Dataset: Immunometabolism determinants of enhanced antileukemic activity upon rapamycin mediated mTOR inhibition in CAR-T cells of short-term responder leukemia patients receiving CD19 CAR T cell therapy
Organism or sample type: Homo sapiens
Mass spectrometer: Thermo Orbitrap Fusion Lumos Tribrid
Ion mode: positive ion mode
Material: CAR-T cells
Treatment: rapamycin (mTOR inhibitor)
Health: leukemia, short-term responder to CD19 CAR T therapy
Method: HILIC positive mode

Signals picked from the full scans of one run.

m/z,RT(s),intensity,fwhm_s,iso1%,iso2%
526.4313,337,1.7e5,30,-,-
94.0651,337,1.4e5,93,-,-
134.0964,337,1.2e5,6,-,-
274.2742,337,3.4e5,203,-,-
138.0428,337,3.0e5,15,-,-
782.6051,337,2.0e5,19,-,-
815.6974,337,1.2e5,5,-,-
141.0658,338,1.7e5,22,-,-
84.0444,338,1.3e5,4,-,-
749.6229,339,1.8e5,15,-,-
139.9879,339,1.4e5,25,-,-
153.1386,339,1.3e5,22,-,-
208.9987,339,1.2e5,6,-,-
209.1171,339,1.2e5,14,-,-
764.6039,340,3.0e5,15,-,-
302.3055,340,1.9e5,26,-,-
147.9774,340,1.7e5,15,-,-
186.9941,340,1.5e5,7,-,-
159.0278,340,1.5e5,11,-,-
101.0709,340,1.3e5,3,-,-
691.5467,340,2.4e5,11,-,-
214.2530,340,1.7e5,33,-,-
81.0447,341,9.4e5,13,-,-
101.1073,341,6.0e5,66,-,-
200.1281,341,1.4e5,85,-,-
153.0910,341,1.4e5,76,-,-
84.5092,341,9.1e5,14,-,-
178.2876,341,3.6e5,3,-,-
84.6223,341,1.9e5,18,-,-
757.5555,341,1.8e5,28,-,-
190.1454,341,1.4e5,4,-,-
728.5576,342,6.0e5,18,-,-
84.5108,342,4.7e5,14,-,-
84.6206,342,4.0e5,14,-,-
732.5880,342,2.2e5,25,-,-
137.0484,342,1.7e5,5,-,-
860.5102,342,1.7e5,13,-,-
651.5351,342,1.5e5,17,-,-
452.3948,342,1.4e5,51,-,-
111.0552,343,1.1e6,7,-,-
690.5431,343,5.4e5,14,-,-
818.6376,343,1.9e5,15,-,-
712.5273,343,1.8e5,12,-,-
780.5527,343,1.3e5,3,-,-
103.9553,344,1.4e6,27,-,-
144.9893,344,4.1e5,3,-,-
268.9234,344,3.8e5,6,-,-
756.5527,344,3.7e5,22,-,-
147.9837,344,9.5e5,49,-,-
179.0352,344,2.9e5,6,-,-
146.9872,344,1.8e5,5,-,-
256.1755,344,1.5e5,59,-,-
164.0068,344,1.3e5,5,-,-
154.1227,344,1.1e5,5,-,-
103.1310,345,9.5e5,5,-,-
118.0862,345,1.6e5,40,-,-
730.5742,345,5.6e5,21,54,-
147.0552,345,1.3e5,7,-,-
726.5407,346,1.1e6,32,54,-
116.1070,346,3.3e5,191,-,-
214.9874,346,1.3e5,8,-,-
218.2115,346,1.1e5,19,-,-
99.0441,347,1.6e5,29,-,-
89.0597,347,1.2e5,6,-,-
196.1260,348,1.2e5,14,-,-
756.5872,348,1.5e5,7,-,-
297.0828,348,1.4e5,18,-,-
304.3003,348,1.1e5,5,-,-
790.5372,349,5.4e5,15,-,-
729.5618,349,2.4e5,19,-,-
585.5240,349,1.4e5,6,-,-
121.9661,349,1.5e6,5,-,-
144.9754,349,2.5e5,9,-,-
722.5961,349,2.4e5,14,-,-
107.0603,349,1.9e5,28,-,-
146.9874,349,1.8e5,2,-,-
203.1390,350,2.1e5,22,-,-
256.2635,350,1.2e5,28,-,-
394.3527,351,1.8e5,56,-,-
230.0044,351,1.5e5,8,-,-
748.5828,351,1.1e6,16,-,-
796.5833,351,8.9e5,18,-,-
681.4839,351,1.7e5,61,-,-
473.2645,351,1.4e5,19,-,-
155.1066,351,1.2e5,9,-,-
794.5680,352,1.3e6,26,-,-
75.0997,352,7.0e5,5,-,-
791.5406,352,2.8e5,19,-,-
209.1536,352,1.8e5,24,-,-
242.2844,352,1.4e5,33,-,-
81.3947,352,1.3e5,19,-,-
212.1281,352,1.2e5,30,-,-
85.3961,352,1.1e5,13,-,-
627.5347,352,7.4e5,15,50,-
780.5517,352,1.3e5,3,-,-
168.9825,352,1.2e5,6,-,-
139.9879,352,1.2e5,10,-,-
749.5871,353,4.8e5,14,-,-
238.1916,353,1.4e5,28,-,-
797.5873,353,4.8e5,17,45,-
